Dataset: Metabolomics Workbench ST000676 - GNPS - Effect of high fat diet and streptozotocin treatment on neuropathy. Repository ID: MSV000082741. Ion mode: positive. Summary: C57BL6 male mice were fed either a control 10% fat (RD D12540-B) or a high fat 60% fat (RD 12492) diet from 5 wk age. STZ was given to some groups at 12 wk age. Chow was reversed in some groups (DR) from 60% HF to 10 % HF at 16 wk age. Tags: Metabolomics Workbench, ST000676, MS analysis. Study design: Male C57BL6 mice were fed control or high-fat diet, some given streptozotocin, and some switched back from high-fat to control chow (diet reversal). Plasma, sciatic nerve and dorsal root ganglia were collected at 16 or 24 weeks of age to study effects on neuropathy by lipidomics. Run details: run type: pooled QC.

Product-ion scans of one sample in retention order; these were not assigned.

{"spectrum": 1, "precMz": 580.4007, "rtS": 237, "peaks": {"119.0847": 28, "301.1407": 42, "302.1440": 46, "413.2673": 3, "425.2663": 3, "427.2820": 3, "429.2990": 5, "443.2806": 11, "561.5763": 2, "562.4913": 10, "562.5168": 2, "563.3741": 99, "580.4062": 100}}

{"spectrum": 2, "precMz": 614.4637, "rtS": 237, "peaks": {"88.1137": 3, "133.0660": 2, "177.0911": 21, "263.2398": 4, "279.2397": 3, "281.2498": 6, "299.2558": 3, "317.2651": 3, "335.1299": 3, "336.1332": 4, "415.2303": 5, "561.4708": 2, "579.4949": 9, "614.4600": 100}}

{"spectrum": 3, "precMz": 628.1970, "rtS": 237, "peaks": {"207.0325": 5, "223.0628": 20, "241.0755": 3, "266.9992": 13, "281.0506": 14, "297.0815": 8, "341.0188": 14, "355.0691": 77, "371.1013": 100, "429.0879": 13, "445.1208": 26, "593.1580": 6, "611.1678": 7, "628.1946": 85}}

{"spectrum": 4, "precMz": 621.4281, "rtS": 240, "peaks": {"59.0629": 5, "184.0732": 9, "231.0609": 1, "341.1999": 1, "343.2134": 6, "413.2656": 4, "479.3254": 2, "525.1978": 1, "526.2203": 1, "563.3417": 1, "589.4127": 2, "621.4280": 100}}

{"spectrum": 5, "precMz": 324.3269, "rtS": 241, "peaks": {"86.0963": 1, "121.0261": 1, "149.0228": 58, "205.0868": 25, "279.0914": 4, "279.1596": 53, "324.3268": 100}}

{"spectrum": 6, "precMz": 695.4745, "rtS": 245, "peaks": {"219.1751": 24, "408.2640": 2, "579.5280": 4, "579.5532": 4, "580.5417": 100, "622.3716": 4, "635.3766": 2, "678.4417": 20, "678.4959": 3, "695.4799": 29}}

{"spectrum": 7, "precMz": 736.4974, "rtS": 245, "peaks": {"59.0604": 4, "184.0747": 5, "391.2765": 8, "413.2621": 10, "413.2757": 8, "719.5035": 16, "736.4987": 100}}

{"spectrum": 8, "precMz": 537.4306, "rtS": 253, "peaks": {"59.0625": 15, "281.0522": 3, "433.2896": 4, "433.3069": 2, "477.3217": 19, "477.3695": 1, "504.0885": 11, "520.1319": 7, "537.4243": 100}}

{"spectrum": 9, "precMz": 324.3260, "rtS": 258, "peaks": {"86.0962": 1, "121.0264": 1, "149.0234": 39, "205.0863": 18, "279.0948": 1, "279.1578": 39, "307.2050": 1, "324.3268": 100}}

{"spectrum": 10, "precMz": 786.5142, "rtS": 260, "peaks": {"59.0619": 2, "184.0726": 22, "395.3203": 1, "413.2627": 1, "619.4111": 1, "704.4404": 2, "726.4090": 5, "726.5557": 1, "768.4970": 2, "768.5210": 3, "768.5570": 6, "768.5804": 5, "784.1038": 2, "786.5230": 100}}

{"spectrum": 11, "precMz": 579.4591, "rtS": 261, "peaks": {"301.1397": 94, "525.4634": 2, "543.4780": 11, "544.4801": 3, "561.4810": 9, "561.5126": 2, "562.4847": 14, "579.4590": 100}}

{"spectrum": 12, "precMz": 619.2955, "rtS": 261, "peaks": {"117.0106": 2, "305.0959": 1, "361.1443": 2, "407.1085": 1, "417.1916": 1, "463.1753": 1, "473.2918": 2, "507.1666": 1, "533.2025": 2, "533.2329": 1, "563.2272": 7, "589.2889": 23, "601.4313": 1, "619.2953": 100}}

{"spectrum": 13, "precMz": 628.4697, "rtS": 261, "peaks": {"119.0821": 5, "133.0668": 4, "177.0915": 27, "350.3348": 6, "355.0562": 2, "355.2466": 2, "371.0940": 5, "371.1174": 3, "415.2260": 5, "569.3556": 10, "593.3865": 2, "611.4293": 39, "611.5204": 3, "628.4706": 100}}

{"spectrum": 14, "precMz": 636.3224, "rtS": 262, "peaks": {"59.0613": 3, "589.2841": 11, "619.2938": 100, "636.3211": 17}}

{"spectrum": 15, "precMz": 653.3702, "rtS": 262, "peaks": {"59.0637": 15, "83.0498": 11, "88.1085": 12, "245.0942": 16, "339.1805": 20, "353.1850": 32, "369.1817": 10, "391.1103": 45, "413.2658": 32, "447.1665": 100, "593.2847": 18, "594.4490": 23, "597.2728": 34, "636.4039": 12}}

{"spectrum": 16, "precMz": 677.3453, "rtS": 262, "peaks": {"59.0613": 4, "510.3150": 3, "558.1671": 3, "579.4946": 3, "616.1426": 3, "616.1654": 2, "617.1768": 95, "617.2120": 25, "617.2819": 7, "617.3607": 2, "617.4080": 3, "617.4457": 13, "633.2372": 3, "677.3416": 100}}

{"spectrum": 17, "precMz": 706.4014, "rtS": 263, "peaks": {"88.1119": 83, "102.1259": 12, "184.0778": 49, "414.3065": 25, "415.3285": 37, "427.2954": 100, "428.2664": 50, "428.2970": 42, "643.4393": 15, "646.1147": 31, "671.5530": 78, "689.4274": 79, "689.5479": 16}}

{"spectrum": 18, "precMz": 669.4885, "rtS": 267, "peaks": {"59.0629": 1, "486.4281": 11, "610.4216": 20, "669.4911": 100}}

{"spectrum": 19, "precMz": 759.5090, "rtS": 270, "peaks": {"177.1286": 7, "184.0729": 45, "185.0742": 5, "219.1730": 45, "266.9850": 4, "686.3784": 3, "691.4279": 3, "699.1634": 2, "718.1843": 3, "741.5420": 6, "741.5774": 4, "742.4869": 8, "742.5062": 4, "759.5012": 100}}

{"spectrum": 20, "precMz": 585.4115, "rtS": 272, "peaks": {"133.0627": 4, "177.0809": 3, "177.0918": 13, "178.0877": 5, "178.0994": 2, "305.2760": 2, "436.3218": 5, "525.1970": 4, "585.4072": 100}}

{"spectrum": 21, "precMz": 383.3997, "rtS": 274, "peaks": {"81.0721": 3, "123.1157": 1, "301.1424": 54, "309.3145": 1, "338.3435": 7, "383.3971": 100}}

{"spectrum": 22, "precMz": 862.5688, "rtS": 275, "peaks": {"356.7513": 1, "452.3737": 1, "524.9076": 4, "693.5900": 3, "802.2984": 4, "803.4622": 8, "804.5868": 7, "862.5681": 100}}

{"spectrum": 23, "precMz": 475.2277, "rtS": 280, "peaks": {"147.0206": 6, "148.0238": 3, "165.0302": 2, "335.1758": 4, "361.0966": 3, "362.1024": 4, "363.1028": 7, "417.1588": 11, "418.1621": 29, "419.1642": 100, "475.2279": 68}}

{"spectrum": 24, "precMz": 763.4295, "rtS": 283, "peaks": {"143.1175": 27, "143.1541": 99, "184.0736": 5, "587.2299": 4, "621.2933": 10, "621.3179": 6, "622.3163": 3, "622.4823": 8, "622.5082": 4, "643.2953": 25, "703.3007": 100, "704.3048": 3, "721.3221": 19, "722.2582": 4}}

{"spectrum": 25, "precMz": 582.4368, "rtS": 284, "peaks": {"223.0488": 5, "267.2742": 2, "279.1169": 3, "335.1838": 3, "413.3275": 15, "431.3355": 14, "453.1285": 5, "509.1852": 19, "565.2486": 100, "565.4086": 20, "582.4284": 6}}

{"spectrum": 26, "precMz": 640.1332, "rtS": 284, "peaks": {"223.0515": 3, "279.1142": 2, "280.1190": 3, "336.1803": 3, "337.1830": 2, "454.1264": 5, "455.1288": 5, "509.1859": 3, "510.1886": 15, "511.1919": 20, "566.2513": 9, "567.2542": 20, "622.3135": 22, "623.3169": 100}}

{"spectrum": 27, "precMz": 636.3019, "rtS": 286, "peaks": {"433.1461": 5, "453.1091": 3, "507.1805": 6, "509.1563": 12, "509.1840": 22, "509.2200": 6, "565.2585": 15, "619.2980": 40, "621.3086": 100, "621.3486": 3}}

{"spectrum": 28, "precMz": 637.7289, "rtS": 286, "peaks": {"223.0530": 3, "271.2063": 3, "279.1149": 4, "335.1768": 5, "453.1226": 7, "509.1863": 25, "565.2486": 21, "621.3104": 100}}

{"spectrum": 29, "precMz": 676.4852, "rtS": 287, "peaks": {"184.0731": 55, "616.1707": 100, "643.2949": 20, "659.3035": 7, "659.3133": 2, "659.3394": 8}}

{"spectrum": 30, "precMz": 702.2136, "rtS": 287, "peaks": {"223.0613": 10, "266.9984": 8, "281.0511": 14, "297.0862": 7, "315.0891": 5, "341.0165": 19, "355.0696": 37, "371.1014": 41, "429.0902": 30, "445.1201": 33, "643.2911": 10, "644.2987": 23, "667.1885": 5, "702.2105": 100}}

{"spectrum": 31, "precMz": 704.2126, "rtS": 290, "peaks": {"343.0115": 11, "355.0690": 11, "356.0746": 11, "357.0700": 17, "371.0973": 13, "372.1042": 11, "373.0951": 18, "431.0891": 16, "447.1252": 18, "643.3007": 14, "644.2967": 100, "669.1750": 12, "687.2017": 10, "704.2147": 88}}

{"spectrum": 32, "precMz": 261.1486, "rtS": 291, "peaks": {"98.9774": 100, "99.9762": 6, "140.0019": 41, "141.0064": 41, "158.9995": 29}}

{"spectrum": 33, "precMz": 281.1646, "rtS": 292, "peaks": {"57.0737": 3, "121.0257": 4, "122.0352": 3, "149.0252": 60, "150.0278": 82, "151.0278": 100, "205.0889": 6, "206.0910": 13, "207.0921": 18, "281.1682": 39}}

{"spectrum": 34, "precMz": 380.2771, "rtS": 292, "peaks": {"60.0821": 3, "102.1290": 100, "149.0214": 6, "149.0324": 3, "251.0491": 4, "380.2774": 5}}

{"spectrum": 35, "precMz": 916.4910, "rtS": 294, "peaks": {"279.1599": 4, "509.1857": 4, "565.2466": 8, "621.3083": 100, "638.3385": 36, "916.4846": 13}}

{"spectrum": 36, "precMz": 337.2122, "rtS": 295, "peaks": {"59.0625": 100, "256.9891": 2, "279.0946": 22, "337.2157": 79}}

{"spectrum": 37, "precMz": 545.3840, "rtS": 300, "peaks": {"59.0619": 6, "137.1310": 2, "267.1716": 1, "441.3701": 1, "485.3507": 30, "485.3795": 22, "528.4152": 3, "545.3785": 100}}

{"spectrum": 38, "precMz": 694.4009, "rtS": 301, "peaks": {"74.0977": 4, "579.5352": 100, "677.4007": 3, "694.4061": 67}}

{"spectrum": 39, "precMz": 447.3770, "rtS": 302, "peaks": {"139.0846": 2, "309.3151": 3, "405.3699": 3, "429.3937": 100}}

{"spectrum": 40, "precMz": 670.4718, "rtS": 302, "peaks": {"105.0659": 2, "119.0866": 12, "239.2393": 7, "385.2912": 27, "501.3612": 17, "501.3869": 4, "519.3698": 37, "533.3676": 2, "625.4095": 13, "635.5347": 3, "653.4590": 86, "653.5255": 3, "653.5562": 2, "670.4676": 100}}

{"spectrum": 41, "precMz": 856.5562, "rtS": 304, "peaks": {"184.0732": 3, "371.1120": 1, "671.4183": 2, "737.4100": 1, "761.5357": 1, "780.5462": 2, "796.5095": 5, "796.5709": 3, "797.4852": 4, "798.5289": 2, "798.5524": 5, "838.5677": 3, "853.7613": 6, "856.5668": 100}}

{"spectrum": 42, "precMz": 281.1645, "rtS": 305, "peaks": {"121.0282": 3, "122.0343": 5, "149.0227": 48, "150.0262": 87, "151.0284": 100, "205.0926": 4, "206.0872": 6, "207.0935": 24, "281.1652": 26}}

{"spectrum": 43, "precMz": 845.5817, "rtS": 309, "peaks": {"184.0737": 7, "413.2667": 16, "455.3110": 17, "662.4697": 1, "688.4052": 2, "697.5117": 1, "743.3143": 1, "758.5729": 1, "785.4700": 1, "785.4872": 1, "786.4873": 2, "787.6134": 1, "827.6810": 1, "845.5793": 100}}

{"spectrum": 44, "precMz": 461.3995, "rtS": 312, "peaks": {"71.0619": 5, "123.0830": 3, "137.0937": 3, "165.0880": 7, "167.0688": 3, "177.0905": 8, "233.1589": 3, "303.2327": 7, "385.3445": 6, "419.3293": 5, "429.3577": 4, "429.3753": 19, "443.3907": 6, "461.4052": 100}}

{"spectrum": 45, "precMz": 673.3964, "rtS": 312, "peaks": {"125.0032": 5, "184.0750": 100, "337.2657": 75}}

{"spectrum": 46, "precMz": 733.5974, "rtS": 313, "peaks": {"184.0725": 22, "675.5452": 100, "733.5961": 22}}

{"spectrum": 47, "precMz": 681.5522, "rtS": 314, "peaks": {"59.0617": 1, "279.1125": 2, "468.4791": 2, "474.4622": 2, "498.4850": 10, "509.1877": 5, "565.2385": 2, "565.2685": 1, "608.3933": 1, "621.3123": 20, "622.4780": 24, "664.4507": 4, "679.1528": 1, "681.5508": 100}}

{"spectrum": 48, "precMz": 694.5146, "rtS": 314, "peaks": {"416.2729": 3, "474.4679": 7, "492.4754": 3, "492.4980": 3, "579.5352": 100, "664.9764": 4, "677.5248": 3, "694.5193": 98}}

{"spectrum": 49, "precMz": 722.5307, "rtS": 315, "peaks": {"102.1320": 2, "184.0721": 11, "237.1791": 1, "291.2259": 1, "359.2534": 2, "364.2653": 1, "581.4926": 2, "621.2949": 5, "705.4835": 1, "720.1146": 1, "722.5259": 100}}

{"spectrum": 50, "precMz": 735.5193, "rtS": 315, "peaks": {"184.0741": 18, "185.0760": 5, "186.0788": 5, "514.4512": 8, "552.4763": 5, "616.1592": 11, "617.1897": 18, "638.4425": 4, "675.2439": 4, "676.4487": 5, "676.5399": 16, "677.5483": 100, "697.5218": 23, "705.4925": 8}}

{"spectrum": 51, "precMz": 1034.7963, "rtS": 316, "peaks": {"413.2529": 5, "413.2807": 9, "414.2661": 6, "638.4359": 17, "638.4637": 9, "638.4977": 7, "643.2794": 17, "643.3027": 12, "643.3484": 5, "644.3044": 39, "644.3419": 13, "697.5247": 94, "698.5260": 5, "1034.7926": 100}}

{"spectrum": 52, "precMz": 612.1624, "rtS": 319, "peaks": {"207.0314": 10, "223.0530": 6, "223.0656": 27, "281.0431": 36, "281.0586": 32, "297.0822": 52, "299.0456": 1, "299.0704": 8, "355.0686": 56, "371.1003": 8, "373.0851": 2, "595.1309": 28, "595.1577": 10, "612.1679": 100}}

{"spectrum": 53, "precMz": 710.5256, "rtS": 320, "peaks": {"88.1116": 6, "514.4445": 7, "514.4681": 4, "527.4550": 6, "540.4613": 7, "622.3745": 4, "623.3777": 3, "638.4521": 19, "651.4345": 2, "651.4663": 7, "664.4760": 16, "697.5289": 75, "698.5131": 3, "710.5239": 100}}

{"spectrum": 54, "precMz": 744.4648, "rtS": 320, "peaks": {"179.1042": 12, "184.0742": 41, "219.1771": 100, "540.4772": 46, "576.2496": 14, "632.3226": 43, "632.3592": 29, "682.5374": 15, "685.4305": 11, "685.4764": 11, "688.3931": 69, "707.5402": 15, "709.2111": 12, "723.5617": 36}}

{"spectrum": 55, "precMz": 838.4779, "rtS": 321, "peaks": {"137.0717": 3, "184.0724": 12, "575.4891": 5, "649.5189": 5, "655.4549": 3, "723.5908": 3, "778.4521": 3, "779.4786": 4, "780.5324": 27, "780.5776": 2, "780.5997": 3, "820.6002": 5, "820.6404": 2, "838.4789": 100}}

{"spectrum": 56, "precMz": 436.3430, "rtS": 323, "peaks": {"71.0886": 2, "113.1267": 3, "149.0226": 49, "167.0329": 5, "261.1470": 11, "279.1480": 2, "377.1365": 9, "391.2795": 74, "395.1052": 3, "419.1469": 3, "419.3015": 4, "436.3474": 100}}

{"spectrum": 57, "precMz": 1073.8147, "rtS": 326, "peaks": {"540.4675": 4, "643.3359": 4, "664.4373": 4, "664.4775": 22, "723.5383": 100, "1073.8102": 67}}

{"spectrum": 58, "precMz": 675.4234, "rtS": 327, "peaks": {"184.0725": 21, "617.1836": 1, "657.5344": 1, "675.4233": 100}}

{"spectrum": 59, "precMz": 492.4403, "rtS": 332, "peaks": {"60.0822": 4, "102.1280": 75, "149.0177": 12, "165.0933": 3, "391.2800": 10, "429.3465": 2, "429.3690": 22, "429.4002": 2, "432.0037": 4, "447.3508": 19, "475.2936": 7, "475.3921": 3, "492.4395": 100}}

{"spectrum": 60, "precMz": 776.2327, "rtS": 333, "peaks": {"184.0738": 5, "223.0654": 4, "266.9969": 4, "281.0521": 9, "297.0797": 6, "341.0176": 9, "355.0709": 23, "371.1029": 26, "429.0865": 12, "445.1230": 14, "503.1071": 11, "519.1353": 4, "741.1910": 8, "776.2321": 100}}

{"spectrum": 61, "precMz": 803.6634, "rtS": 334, "peaks": {"184.0737": 3, "219.1741": 100, "220.1776": 78, "221.1801": 19, "413.2672": 8, "620.4736": 3, "730.4725": 4, "744.4653": 4, "786.5303": 39}}

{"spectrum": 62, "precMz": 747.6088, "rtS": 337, "peaks": {"184.0724": 38, "689.5580": 100, "747.6044": 93}}

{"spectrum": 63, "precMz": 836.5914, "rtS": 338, "peaks": {"165.0880": 3, "184.0725": 17, "429.3642": 3, "429.3828": 7, "651.5259": 12, "651.5606": 8, "778.5398": 100, "818.5876": 17, "818.6117": 23, "836.6035": 84}}

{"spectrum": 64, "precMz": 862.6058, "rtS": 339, "peaks": {"184.0727": 10, "408.2192": 3, "520.5021": 4, "538.5170": 2, "775.5755": 7, "802.4912": 2, "804.5484": 100, "844.6130": 9, "862.6116": 34}}

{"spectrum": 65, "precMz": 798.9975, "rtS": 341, "peaks": {"149.0220": 21, "184.0724": 100, "184.0949": 7, "219.1740": 6, "279.1631": 5, "391.2846": 79, "392.2924": 6, "615.4933": 10, "780.5381": 24, "780.6351": 11, "784.5361": 5}}

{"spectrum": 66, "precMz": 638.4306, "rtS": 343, "peaks": {"88.1127": 3, "223.0529": 2, "271.2050": 2, "279.1157": 3, "335.1785": 4, "453.1238": 5, "509.1840": 19, "565.2474": 14, "621.3081": 100, "638.4338": 19}}

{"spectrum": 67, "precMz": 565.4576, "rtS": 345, "peaks": {"59.0626": 15, "131.0840": 1, "401.3585": 1, "429.3589": 1, "429.3726": 7, "444.2752": 1, "487.4289": 1, "489.3958": 46, "505.4304": 2, "505.4507": 1, "547.4388": 2, "548.3462": 2, "548.4124": 1, "565.4602": 100}}

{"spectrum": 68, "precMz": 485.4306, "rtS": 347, "peaks": {"59.0638": 22, "256.2564": 5, "384.2336": 3, "424.9805": 3, "467.3334": 4, "467.3520": 2, "485.4315": 100}}

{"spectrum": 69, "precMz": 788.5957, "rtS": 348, "peaks": {"184.0732": 12, "730.5369": 100, "788.5839": 53}}

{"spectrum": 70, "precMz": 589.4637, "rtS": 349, "peaks": {"59.0614": 100, "59.0664": 85}}

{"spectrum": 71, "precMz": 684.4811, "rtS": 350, "peaks": {"119.0850": 16, "184.0734": 3, "429.0884": 6, "533.3584": 2, "547.3497": 6, "643.2912": 10, "649.4792": 3, "667.4608": 100, "682.2904": 2, "684.4891": 95}}

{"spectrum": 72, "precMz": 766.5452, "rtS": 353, "peaks": {"184.0724": 12, "577.5183": 62, "625.5174": 9, "666.4991": 3, "703.5903": 3, "708.5543": 3, "725.5545": 1, "725.5924": 3, "749.5136": 1, "749.5401": 5, "756.5992": 2, "758.5765": 3, "766.5461": 100}}

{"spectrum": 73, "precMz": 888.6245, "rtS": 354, "peaks": {"184.0726": 9, "341.3021": 4, "627.5339": 12, "628.5388": 85, "830.5734": 100}}

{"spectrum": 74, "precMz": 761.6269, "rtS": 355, "peaks": {"184.0737": 21, "703.5763": 100, "761.6187": 22}}

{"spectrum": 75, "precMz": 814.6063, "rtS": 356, "peaks": {"184.0722": 13, "629.5510": 2, "756.5560": 100, "814.6052": 26}}

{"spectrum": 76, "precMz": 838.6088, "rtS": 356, "peaks": {"184.0738": 12, "780.5546": 100, "838.6077": 26}}

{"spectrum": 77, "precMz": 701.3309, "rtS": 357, "peaks": {"184.0728": 100, "184.0915": 14}}

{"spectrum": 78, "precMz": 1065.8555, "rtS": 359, "peaks": {"184.0729": 9, "666.4888": 12, "703.5683": 100, "703.6464": 2, "704.5584": 5, "725.5554": 80, "780.5626": 3, "1065.8470": 72}}

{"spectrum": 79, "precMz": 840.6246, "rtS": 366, "peaks": {"184.0722": 11, "782.5710": 100, "840.6200": 30}}

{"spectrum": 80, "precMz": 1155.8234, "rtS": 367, "peaks": {"568.5139": 4, "666.4789": 5, "692.4972": 9, "725.5693": 11, "751.5628": 22, "751.5913": 11, "752.5946": 8, "778.5272": 9, "779.5219": 3, "782.5780": 5, "802.5463": 5, "804.5345": 26, "804.5796": 7, "1155.8308": 100}}

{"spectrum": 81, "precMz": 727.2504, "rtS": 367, "peaks": {"59.0641": 4, "146.9823": 6, "543.4846": 21, "667.4902": 100, "668.4821": 82, "668.5161": 34, "681.4973": 24, "682.4990": 18, "725.5361": 18}}

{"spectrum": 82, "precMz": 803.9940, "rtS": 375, "peaks": {"86.0979": 3, "124.9980": 3, "184.0722": 100, "185.0774": 11, "313.2753": 3, "621.4827": 26, "745.4793": 33, "745.5402": 3, "782.5746": 67, "783.5706": 80, "784.5594": 8, "784.5822": 5, "784.6042": 4, "785.5604": 6}}

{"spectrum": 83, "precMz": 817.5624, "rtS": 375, "peaks": {"184.0739": 38, "185.0734": 2, "645.4902": 10, "745.4771": 3, "758.5610": 14, "759.5728": 100, "769.4825": 10, "804.5519": 7, "805.5469": 3, "805.5779": 4, "806.5677": 72, "807.5549": 4, "807.5976": 3, "809.5876": 2}}

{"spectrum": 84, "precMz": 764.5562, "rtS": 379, "peaks": {"184.0732": 3, "579.5347": 17, "623.5038": 100}}

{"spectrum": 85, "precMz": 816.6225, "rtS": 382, "peaks": {"184.0732": 12, "758.5707": 100, "816.6177": 23}}

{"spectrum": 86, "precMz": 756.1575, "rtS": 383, "peaks": {"184.0741": 100, "185.0762": 3}}

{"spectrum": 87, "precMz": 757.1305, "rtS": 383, "peaks": {"124.9977": 3, "184.0734": 100, "185.0772": 7, "496.3333": 3, "754.1627": 3}}

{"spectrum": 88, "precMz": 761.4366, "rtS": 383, "peaks": {"125.0000": 3, "184.0735": 100, "185.0764": 43, "186.0781": 29, "187.0808": 3, "759.1514": 4}}

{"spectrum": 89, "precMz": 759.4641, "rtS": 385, "peaks": {"86.0980": 4, "125.0006": 8, "184.0739": 100, "185.0763": 39, "496.3424": 3, "497.3447": 3, "576.5100": 2, "757.1560": 14}}

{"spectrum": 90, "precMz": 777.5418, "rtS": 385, "peaks": {"184.0729": 3, "443.2605": 2, "478.3275": 10, "502.3249": 11, "575.4927": 4, "592.5415": 8, "605.5389": 2, "605.5620": 2, "649.4301": 4, "649.9604": 2, "737.4357": 3, "758.5469": 2, "759.5629": 5, "777.5466": 100}}

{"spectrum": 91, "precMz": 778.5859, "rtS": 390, "peaks": {"184.0737": 38, "502.3373": 3, "579.5401": 100, "593.5468": 3, "637.4709": 3, "637.5101": 50, "637.5353": 34, "758.5872": 2}}
